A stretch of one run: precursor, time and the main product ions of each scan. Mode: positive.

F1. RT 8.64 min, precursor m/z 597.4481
597.4470 : 1.00
595.4426 : 0.32
316.2027 : 0.25
301.2185 : 0.14
579.4311 : 0.11
595.3806 : 0.10
302.2246 : 0.10
189.1209 : 0.08
317.2125 : 0.08
163.1109 : 0.08
581.4513 : 0.07
223.1481 : 0.07
160.0805 : 0.07
235.1283 : 0.07
497.3601 : 0.07
173.1327 : 0.06
334.2067 : 0.06
180.1079 : 0.06
594.3408 : 0.06
167.1080 : 0.06
175.1521 : 0.06
190.1323 : 0.06

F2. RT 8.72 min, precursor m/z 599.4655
597.4491 : 1.00
599.4650 : 0.70
301.2134 : 0.22
581.4485 : 0.21
596.4324 : 0.14
259.2031 : 0.10
579.4442 : 0.10
302.2206 : 0.10
235.1643 : 0.09
583.4736 : 0.09
385.3193 : 0.08
580.4390 : 0.08
582.4472 : 0.08
163.1447 : 0.08
195.1019 : 0.08
303.2301 : 0.07
174.9892 : 0.07
231.1708 : 0.07
597.3654 : 0.07
248.1290 : 0.07
181.1243 : 0.07
305.2322 : 0.07

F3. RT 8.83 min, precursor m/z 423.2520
174.9910 : 1.00
189.0058 : 0.89
173.0111 : 0.46
395.2320 : 0.38
177.0046 : 0.36
195.0669 : 0.30
170.9945 : 0.28
176.9852 : 0.28
148.9626 : 0.24
190.9989 : 0.22
199.0246 : 0.21
191.0240 : 0.21
181.0503 : 0.20
203.0208 : 0.19
158.9941 : 0.18
185.0126 : 0.18
145.0136 : 0.16
153.0204 : 0.16
134.9956 : 0.14
377.2233 : 0.13
213.0410 : 0.13
359.2047 : 0.13

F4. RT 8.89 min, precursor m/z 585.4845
301.1561 : 1.00
583.4733 : 0.28
558.0182 : 0.19
288.1435 : 0.18
147.1174 : 0.13
175.1491 : 0.13
105.0693 : 0.11
173.1340 : 0.10
219.1797 : 0.10
583.4200 : 0.09
187.1157 : 0.08
383.3381 : 0.08
237.1854 : 0.08
337.2777 : 0.08
229.1338 : 0.08
135.1157 : 0.07
475.9921 : 0.07
255.1739 : 0.07
171.1188 : 0.07
227.1852 : 0.07
297.1807 : 0.07
133.0653 : 0.07

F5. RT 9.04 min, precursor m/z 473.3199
361.1911 : 1.00
305.1306 : 0.51
362.1887 : 0.35
249.0689 : 0.18
417.2578 : 0.12
171.0119 : 0.12
418.2565 : 0.09
153.0599 : 0.09
473.3231 : 0.08
201.0883 : 0.07
249.1244 : 0.06
393.7253 : 0.06
175.1679 : 0.06
250.0731 : 0.06
239.1145 : 0.05
325.1881 : 0.05
442.8489 : 0.05
176.1417 : 0.05
417.8099 : 0.05
412.7690 : 0.05
190.0724 : 0.05

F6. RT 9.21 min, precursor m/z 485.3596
485.3554 : 1.00
121.1039 : 0.07
227.0009 : 0.07
223.0922 : 0.06
300.1266 : 0.06
109.1000 : 0.06
418.2773 : 0.06
181.0495 : 0.05
220.0765 : 0.05
403.7721 : 0.05
202.8778 : 0.05
270.0795 : 0.05
366.9742 : 0.05
226.0479 : 0.05
176.9986 : 0.05
408.0340 : 0.05

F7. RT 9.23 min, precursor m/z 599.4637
599.4635 : 1.00
597.4485 : 0.13
583.4704 : 0.11
267.1335 : 0.06
98.9625 : 0.05
319.2276 : 0.04
322.1911 : 0.04
581.4665 : 0.04
131.0055 : 0.04
324.2076 : 0.04
582.4490 : 0.03
261.2279 : 0.03
584.4990 : 0.03
149.1301 : 0.03
357.1947 : 0.03
259.2014 : 0.03
316.1949 : 0.03
135.1234 : 0.03
152.0789 : 0.03
221.1092 : 0.03
293.2520 : 0.03
333.2705 : 0.03

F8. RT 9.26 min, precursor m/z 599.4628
599.4618 : 1.00
583.4785 : 0.13
597.4464 : 0.10
584.4774 : 0.05
177.1655 : 0.05
109.1002 : 0.04
161.1388 : 0.04
417.3682 : 0.03
135.9747 : 0.03
223.1685 : 0.03
313.2427 : 0.03
405.3674 : 0.03
279.2327 : 0.03
350.2558 : 0.03
543.4778 : 0.03
561.4863 : 0.03
305.2471 : 0.03
322.1890 : 0.03
580.4382 : 0.03
101.0573 : 0.03
581.4499 : 0.03
131.0862 : 0.02

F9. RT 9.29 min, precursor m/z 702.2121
355.0695 : 1.00
299.0614 : 0.53
223.0637 : 0.53
359.0300 : 0.48
285.0106 : 0.33
429.0887 : 0.32
356.0709 : 0.31
371.0992 : 0.21
225.0430 : 0.20
373.0784 : 0.15
167.0551 : 0.14
360.0298 : 0.13
300.0600 : 0.13
357.0705 : 0.12
281.0505 : 0.11
226.0441 : 0.11
361.0321 : 0.11
224.0646 : 0.11
266.9958 : 0.10
286.0102 : 0.09
149.0452 : 0.08
341.0206 : 0.08

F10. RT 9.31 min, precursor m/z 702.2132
355.0700 : 1.00
299.0638 : 0.65
359.0276 : 0.45
223.0647 : 0.40
285.0079 : 0.32
356.0746 : 0.30
225.0438 : 0.30
300.0632 : 0.25
357.0653 : 0.17
430.0922 : 0.17
371.0969 : 0.16
360.0291 : 0.16
281.0530 : 0.16
361.0281 : 0.14
431.0842 : 0.13
429.0869 : 0.12
445.1254 : 0.11
266.9930 : 0.11
167.0540 : 0.10
303.0212 : 0.09
341.0116 : 0.09
287.0058 : 0.09

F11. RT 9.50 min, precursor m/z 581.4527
581.4514 : 1.00
149.1345 : 0.22
121.1003 : 0.18
561.4920 : 0.14
195.1468 : 0.13
279.2295 : 0.13
302.2193 : 0.13
175.1480 : 0.12
263.2312 : 0.12
265.2156 : 0.11
151.1110 : 0.11
123.1152 : 0.10
545.4943 : 0.10
336.2990 : 0.10
317.2113 : 0.10
542.4741 : 0.09
213.1534 : 0.09
562.4958 : 0.09
334.2207 : 0.09
145.0995 : 0.09
462.3919 : 0.09
527.4803 : 0.09

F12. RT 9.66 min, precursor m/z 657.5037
657.5079 : 1.00
655.4870 : 0.11
175.1468 : 0.10
159.1202 : 0.09
177.1308 : 0.08
421.1371 : 0.08
197.0418 : 0.08
347.3586 : 0.07
205.0146 : 0.07
395.1485 : 0.07
109.0997 : 0.07
163.0809 : 0.07
203.0214 : 0.07
207.0190 : 0.07
179.1797 : 0.06
565.4676 : 0.06
615.2439 : 0.06
485.2569 : 0.06
652.5636 : 0.06
285.1172 : 0.06
338.9111 : 0.06
175.0054 : 0.06

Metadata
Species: Mus musculus
Mass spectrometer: impact
Study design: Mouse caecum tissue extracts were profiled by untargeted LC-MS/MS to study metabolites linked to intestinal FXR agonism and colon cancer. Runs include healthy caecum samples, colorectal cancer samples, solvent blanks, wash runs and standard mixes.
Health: healthy
Material: caecum tissue
Extract: methanol-water (1:1)
Method: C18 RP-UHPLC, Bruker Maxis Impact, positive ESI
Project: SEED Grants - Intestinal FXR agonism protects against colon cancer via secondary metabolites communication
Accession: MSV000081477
